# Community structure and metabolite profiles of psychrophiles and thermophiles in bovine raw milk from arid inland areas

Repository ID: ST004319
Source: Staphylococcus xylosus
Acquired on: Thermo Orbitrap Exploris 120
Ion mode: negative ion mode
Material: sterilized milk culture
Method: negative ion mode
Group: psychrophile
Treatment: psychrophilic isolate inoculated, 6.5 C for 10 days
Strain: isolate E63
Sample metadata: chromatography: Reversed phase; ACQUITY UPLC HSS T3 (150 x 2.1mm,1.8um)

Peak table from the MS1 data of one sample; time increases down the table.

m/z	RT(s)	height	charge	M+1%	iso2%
668.4331	346	2.6e4	-	-	-
717.5283	346	2.5e4	-	-	-
360.2761	346	6.0e4	-	-	-
563.2794	346	3.9e4	-	-	-
980.6319	346	3.2e4	-	-	-
196.9847	346	2.4e4	-	-	-
497.2912	346	1.9e4	-	-	-
324.0218	346	1.7e4	-	-	-
345.2650	347	5.2e4	-	-	-
555.1039	347	4.1e4	-	-	-
371.1565	347	3.5e4	-	-	-
639.0019	347	3.4e4	-	-	-
527.2906	347	2.2e4	-	-	-
510.1020	347	2.1e4	-	-	-
380.2735	347	2.1e4	-	-	-
605.0320	347	1.8e4	-	-	-
267.1971	347	1.8e5	1	15	-
347.0112	347	1.4e5	-	-	-
490.1873	347	4.9e4	-	-	-
697.3915	347	4.7e4	-	-	-
856.6624	347	2.4e4	-	-	-
686.4779	347	2.2e4	-	-	-
875.6755	347	1.8e4	-	-	-
565.0812	347	1.2e5	-	-	-
647.0412	347	8.8e4	1	29	-
700.4387	347	5.2e4	-	-	-
567.0783	347	4.6e4	-	-	-
576.2939	347	4.2e4	-	-	-
812.4948	347	3.8e4	-	-	-
891.4014	347	3.7e4	-	-	-
554.3393	347	2.9e4	-	-	-
237.9168	347	2.8e4	-	-	-
355.2242	347	2.6e4	-	-	-
180.9898	347	1.8e4	-	-	-
421.1560	348	6.6e4	-	-	-
675.0352	348	6.3e4	-	-	-
475.1991	348	5.2e4	-	-	-
721.3911	348	3.7e4	-	-	-
429.1984	348	3.0e4	-	-	-
746.4102	348	2.6e4	-	-	-
